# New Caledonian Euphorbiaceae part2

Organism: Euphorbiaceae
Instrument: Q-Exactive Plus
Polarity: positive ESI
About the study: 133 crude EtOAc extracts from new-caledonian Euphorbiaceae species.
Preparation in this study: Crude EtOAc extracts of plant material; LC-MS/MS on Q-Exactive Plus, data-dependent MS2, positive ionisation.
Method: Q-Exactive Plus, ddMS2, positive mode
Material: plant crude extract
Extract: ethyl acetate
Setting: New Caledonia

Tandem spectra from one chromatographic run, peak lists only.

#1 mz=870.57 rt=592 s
<pre>
459.2185 : 17
460.2257 : 8
492.2539 : 4
519.2399 : 9
531.2409 : 7
532.2469 : 5
533.2562 : 100
592.2695 : 35
593.2773 : 95
</pre>

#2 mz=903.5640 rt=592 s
<pre>
459.2195 : 63
519.2418 : 92
531.2419 : 84
533.2579 : 75
537.2551 : 44
565.2463 : 52
591.2644 : 50
592.2696 : 100
593.2451 : 43
597.2703 : 56
</pre>

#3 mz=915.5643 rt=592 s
<pre>
475.2127 : 16
531.2407 : 72
549.2514 : 100
550.2550 : 19
577.2461 : 97
578.2495 : 17
591.2618 : 42
608.2643 : 37
609.2717 : 82
637.2670 : 35
</pre>

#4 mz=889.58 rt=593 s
<pre>
503.2452 : 45
504.2497 : 69
531.2408 : 48
532.2435 : 91
549.2499 : 64
550.2546 : 100
560.2387 : 54
592.2646 : 54
609.2709 : 46
610.2754 : 80
</pre>

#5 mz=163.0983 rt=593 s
<pre>
54.0347 : 98
80.0376 : 6
81.0455 : 75
95.0611 : 13
113.9642 : 17
121.0640 : 8
122.0718 : 100
123.0807 : 6
136.0873 : 54
163.0982 : 94
</pre>

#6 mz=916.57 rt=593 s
<pre>
531.2397 : 52
549.2505 : 100
550.2539 : 51
577.2452 : 88
578.2484 : 48
591.2606 : 34
608.2639 : 34
609.2706 : 84
610.2741 : 38
637.2659 : 32
</pre>

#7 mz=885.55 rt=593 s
<pre>
475.2094 : 22
501.2324 : 16
503.2490 : 37
535.2300 : 16
547.2347 : 100
548.2402 : 22
549.2506 : 39
579.2653 : 14
607.2556 : 38
608.2629 : 37
</pre>

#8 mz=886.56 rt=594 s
<pre>
475.2112 : 33
503.2450 : 74
521.2599 : 31
531.2390 : 79
547.2336 : 34
549.2493 : 100
559.2336 : 47
591.2595 : 51
608.2619 : 32
609.2697 : 73
</pre>

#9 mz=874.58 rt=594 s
<pre>
460.2207 : 13
461.2261 : 14
533.2545 : 30
534.2579 : 85
535.2609 : 84
536.2637 : 18
593.2729 : 39
594.2778 : 100
595.2816 : 95
596.2842 : 22
</pre>

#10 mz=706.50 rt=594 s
<pre>
57.0707 : 5
383.1409 : 12
439.2034 : 54
440.2063 : 5
495.2659 : 100
496.2696 : 12
551.3282 : 11
</pre>

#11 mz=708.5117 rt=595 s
<pre>
57.0707 : 8
383.1411 : 13
384.1442 : 6
439.2036 : 53
440.2072 : 29
495.2664 : 100
496.2697 : 56
497.2731 : 14
551.3295 : 11
552.3326 : 7
</pre>

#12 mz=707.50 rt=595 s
<pre>
57.0707 : 7
383.1404 : 16
384.1434 : 4
439.2036 : 58
440.2071 : 22
495.2662 : 100
496.2697 : 43
551.3289 : 11
552.3318 : 5
</pre>

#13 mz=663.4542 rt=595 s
<pre>
57.0707 : 13
327.0776 : 10
383.1408 : 46
439.2036 : 100
440.2071 : 10
495.2662 : 88
496.2699 : 12
</pre>

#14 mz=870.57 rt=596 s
<pre>
459.2177 : 17
460.2245 : 7
492.2520 : 4
519.2388 : 9
531.2398 : 7
532.2453 : 5
533.2551 : 100
592.2681 : 35
593.2761 : 93
</pre>

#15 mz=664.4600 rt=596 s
<pre>
57.0706 : 18
327.0770 : 13
383.1402 : 51
384.1434 : 17
439.2027 : 100
440.2062 : 40
495.2653 : 86
496.2686 : 44
</pre>

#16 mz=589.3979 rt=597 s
<pre>
231.0988 : 6
233.0747 : 6
250.1013 : 11
289.1372 : 21
306.1639 : 20
365.1475 : 7
421.2098 : 34
477.2725 : 45
533.3351 : 35
589.3977 : 100
</pre>

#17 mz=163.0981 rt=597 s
<pre>
54.0346 : 81
81.0453 : 58
95.0608 : 13
113.9640 : 19
121.0642 : 7
121.0763 : 7
122.0715 : 89
123.0805 : 7
136.0870 : 49
163.0978 : 100
</pre>

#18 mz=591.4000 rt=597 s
<pre>
289.1369 : 22
290.1398 : 20
306.1634 : 19
422.2120 : 40
423.2068 : 25
478.2747 : 57
479.2704 : 34
534.3373 : 43
535.3342 : 29
591.3975 : 100
</pre>

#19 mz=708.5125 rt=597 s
<pre>
57.0706 : 8
383.1404 : 17
384.1447 : 7
439.2031 : 56
440.2067 : 25
441.2090 : 6
495.2658 : 100
496.2691 : 60
497.2720 : 16
551.3289 : 13
</pre>

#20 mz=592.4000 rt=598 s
<pre>
289.1367 : 25
306.1632 : 23
308.1603 : 22
423.2066 : 60
479.2701 : 90
480.2712 : 34
533.2549 : 31
535.3339 : 73
536.3348 : 28
592.3976 : 100
</pre>

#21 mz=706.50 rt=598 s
<pre>
57.0707 : 5
383.1406 : 12
439.2033 : 54
440.2054 : 5
495.2661 : 100
496.2697 : 12
551.3288 : 11
706.5104 : 15
</pre>

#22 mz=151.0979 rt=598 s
<pre>
67.0298 : 12
68.0501 : 11
69.0454 : 11
83.0610 : 8
109.0765 : 17
110.0716 : 54
111.0795 : 85
124.0871 : 17
134.0714 : 12
151.0977 : 100
</pre>

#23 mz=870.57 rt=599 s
<pre>
459.2172 : 18
460.2237 : 9
492.2517 : 5
519.2380 : 10
531.2393 : 10
532.2446 : 6
533.2543 : 100
591.2587 : 5
592.2674 : 36
593.2753 : 93
</pre>

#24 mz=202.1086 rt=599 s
<pre>
93.0451 : 6
120.0557 : 17
121.0640 : 5
134.0712 : 4
161.0821 : 100
162.0880 : 5
179.0921 : 4
202.1085 : 16
</pre>

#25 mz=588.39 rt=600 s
<pre>
231.0983 : 14
233.0742 : 12
250.1007 : 21
289.1366 : 39
306.1631 : 43
309.0834 : 11
365.1461 : 14
421.2088 : 69
477.2712 : 100
533.3340 : 72
</pre>

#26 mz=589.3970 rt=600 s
<pre>
231.0988 : 6
250.1012 : 11
289.1366 : 18
306.1637 : 18
309.0835 : 6
365.1456 : 6
421.2093 : 31
477.2717 : 44
533.3346 : 30
589.3967 : 100
</pre>

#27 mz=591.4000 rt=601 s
<pre>
289.1371 : 26
290.1394 : 23
306.1628 : 24
422.2122 : 40
423.2065 : 23
478.2743 : 57
479.2708 : 38
534.3373 : 50
535.3331 : 28
591.3969 : 100
</pre>

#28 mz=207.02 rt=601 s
<pre>
115.9643 : 100
116.9719 : 4
133.9748 : 24
137.0822 : 18
165.1138 : 4
189.1140 : 5
</pre>

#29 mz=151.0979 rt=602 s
<pre>
67.0297 : 8
68.0501 : 9
69.0453 : 10
83.0609 : 8
109.0765 : 14
110.0716 : 49
111.0794 : 85
124.0871 : 16
134.0713 : 11
151.0977 : 100
</pre>

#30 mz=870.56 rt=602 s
<pre>
459.2170 : 20
460.2236 : 8
492.2516 : 5
519.2382 : 13
531.2386 : 12
532.2443 : 7
533.2543 : 100
591.2587 : 5
592.2673 : 38
593.2753 : 90
</pre>

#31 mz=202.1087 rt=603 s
<pre>
79.0295 : 5
93.0452 : 5
120.0558 : 15
121.0639 : 4
134.0713 : 4
161.0821 : 100
162.0889 : 4
179.0928 : 6
202.1087 : 14
</pre>

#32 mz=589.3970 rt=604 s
<pre>
231.0982 : 5
233.0744 : 5
250.1005 : 10
289.1366 : 19
306.1630 : 17
309.0833 : 6
421.2084 : 32
477.2708 : 43
533.3336 : 34
589.3956 : 100
</pre>

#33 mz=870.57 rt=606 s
<pre>
459.2170 : 19
460.2235 : 10
492.2514 : 5
519.2383 : 12
531.2391 : 11
532.2444 : 6
533.2543 : 100
591.2588 : 5
592.2673 : 36
593.2753 : 87
</pre>

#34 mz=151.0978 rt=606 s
<pre>
67.0297 : 8
68.0500 : 10
69.0453 : 10
83.0608 : 8
109.0765 : 14
110.0715 : 48
111.0793 : 85
124.0870 : 16
134.0711 : 11
151.0976 : 100
</pre>

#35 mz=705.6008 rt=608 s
<pre>
63.9245 : 8
391.6845 : 1
439.2045 : 1
491.0428 : 1
495.2640 : 3
509.4669 : 1
705.5972 : 100
</pre>

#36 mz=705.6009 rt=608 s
<pre>
63.9232 : 10
63.9269 : 4
68.9580 : 1
91.0048 : 1
439.2028 : 7
495.2662 : 9
705.6027 : 100
</pre>

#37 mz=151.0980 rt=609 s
<pre>
67.0297 : 9
68.0501 : 9
69.0453 : 9
83.0609 : 8
109.0763 : 15
110.0716 : 46
111.0794 : 90
124.0870 : 15
134.0713 : 9
151.0976 : 100
</pre>

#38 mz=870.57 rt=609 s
<pre>
459.2175 : 20
460.2247 : 9
492.2515 : 5
519.2380 : 11
531.2391 : 12
532.2448 : 6
533.2546 : 100
591.2595 : 5
592.2678 : 35
593.2756 : 89
</pre>

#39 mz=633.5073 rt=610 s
<pre>
95.0856 : 5
199.1690 : 17
209.1147 : 39
311.2939 : 17
554.9542 : 4
593.0148 : 4
601.6133 : 4
633.5153 : 100
</pre>

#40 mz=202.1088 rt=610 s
<pre>
63.8896 : 6
79.0296 : 5
93.0451 : 6
120.0558 : 17
134.0713 : 5
161.0821 : 100
162.0888 : 4
179.0927 : 5
202.1087 : 17
</pre>

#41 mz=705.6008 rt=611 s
<pre>
56.0782 : 1
57.0705 : 2
228.7501 : 1
266.0273 : 1
408.6761 : 1
495.2698 : 2
552.4376 : 1
571.9211 : 1
653.4756 : 1
705.6003 : 100
</pre>

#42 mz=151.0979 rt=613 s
<pre>
67.0297 : 10
68.0501 : 10
69.0453 : 9
83.0609 : 8
109.0765 : 14
110.0716 : 49
111.0794 : 82
124.0870 : 15
134.0713 : 13
151.0977 : 100
</pre>

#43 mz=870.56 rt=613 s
<pre>
459.2171 : 22
460.2241 : 10
492.2522 : 6
519.2380 : 13
531.2393 : 12
532.2444 : 7
533.2544 : 100
591.2581 : 6
592.2672 : 36
593.2755 : 79
</pre>

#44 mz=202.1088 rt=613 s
<pre>
79.0295 : 5
93.0451 : 6
120.0556 : 16
121.0639 : 5
134.0713 : 5
161.0820 : 100
162.0886 : 6
175.0977 : 4
179.0925 : 6
202.1084 : 20
</pre>

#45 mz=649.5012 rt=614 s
<pre>
81.0701 : 16
165.0908 : 28
189.0914 : 27
191.1067 : 100
225.1098 : 18
229.7813 : 14
311.1562 : 13
609.9686 : 15
649.5008 : 96
</pre>

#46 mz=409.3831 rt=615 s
<pre>
81.0703 : 59
95.0858 : 100
107.0855 : 33
109.1013 : 67
121.1012 : 42
123.1168 : 37
135.1168 : 27
137.1324 : 60
149.1323 : 33
308.8079 : 30
</pre>

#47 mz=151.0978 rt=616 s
<pre>
67.0297 : 9
68.0500 : 10
69.0453 : 9
83.0608 : 9
109.0764 : 14
110.0715 : 48
111.0793 : 90
124.0870 : 18
134.0712 : 12
151.0975 : 100
</pre>

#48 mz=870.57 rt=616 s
<pre>
459.2173 : 18
460.2239 : 8
492.2516 : 4
519.2382 : 10
531.2386 : 7
532.2450 : 5
533.2543 : 100
591.2587 : 4
592.2673 : 35
593.2752 : 64
</pre>

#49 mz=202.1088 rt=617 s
<pre>
79.0296 : 5
93.0451 : 6
120.0558 : 16
121.0639 : 6
134.0714 : 5
161.0821 : 100
162.0883 : 5
179.0925 : 5
202.1087 : 18
</pre>

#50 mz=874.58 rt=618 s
<pre>
460.2208 : 15
461.2255 : 17
533.2537 : 35
534.2571 : 100
535.2604 : 94
536.2637 : 20
593.2716 : 36
594.2766 : 77
595.2807 : 68
596.2839 : 16
</pre>

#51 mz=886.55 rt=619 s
<pre>
475.2089 : 20
533.2554 : 100
534.2593 : 50
535.2517 : 18
547.2331 : 50
548.2374 : 24
549.2495 : 52
606.2836 : 23
607.2915 : 89
608.2780 : 54
</pre>

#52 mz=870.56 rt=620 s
<pre>
459.2178 : 18
460.2243 : 8
492.2523 : 4
519.2391 : 10
531.2396 : 7
532.2460 : 5
533.2551 : 100
592.2682 : 36
593.2760 : 58
</pre>

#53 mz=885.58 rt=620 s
<pre>
459.2180 : 12
533.2557 : 100
534.2603 : 23
535.2783 : 13
547.2338 : 39
548.2391 : 9
549.2497 : 16
606.2855 : 23
607.2926 : 81
608.2769 : 20
</pre>

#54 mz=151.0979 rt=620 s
<pre>
67.0297 : 10
68.0501 : 9
69.0454 : 10
83.0609 : 8
109.0766 : 14
110.0717 : 50
111.0795 : 85
124.0871 : 17
134.0714 : 11
151.0978 : 100
</pre>

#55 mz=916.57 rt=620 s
<pre>
531.2397 : 33
532.2433 : 20
549.2498 : 100
550.2534 : 46
577.2452 : 56
578.2486 : 29
591.2606 : 24
608.2618 : 21
609.2702 : 60
610.2731 : 28
</pre>

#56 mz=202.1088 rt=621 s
<pre>
79.0297 : 5
93.0452 : 6
120.0560 : 16
121.0639 : 5
161.0823 : 100
162.0887 : 5
179.0926 : 5
202.1090 : 15
</pre>

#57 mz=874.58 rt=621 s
<pre>
460.2215 : 16
461.2263 : 16
533.2546 : 36
534.2581 : 100
535.2613 : 97
536.2642 : 20
593.2729 : 37
594.2775 : 80
595.2816 : 66
596.2847 : 15
</pre>

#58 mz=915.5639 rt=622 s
<pre>
475.2113 : 14
531.2395 : 34
535.2327 : 12
549.2501 : 100
550.2531 : 17
577.2446 : 64
591.2604 : 26
608.2626 : 24
609.2704 : 61
637.2654 : 23
</pre>

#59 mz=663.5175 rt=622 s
<pre>
57.0707 : 20
71.0862 : 15
211.0944 : 100
255.0821 : 12
267.1208 : 17
453.4334 : 13
459.4840 : 13
495.2674 : 15
496.3779 : 13
533.2053 : 13
</pre>

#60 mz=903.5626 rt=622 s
<pre>
459.2178 : 67
460.2250 : 41
519.2416 : 87
531.2401 : 79
533.2571 : 80
565.2448 : 47
591.2619 : 53
592.2690 : 100
597.2712 : 54
625.2669 : 60
</pre>
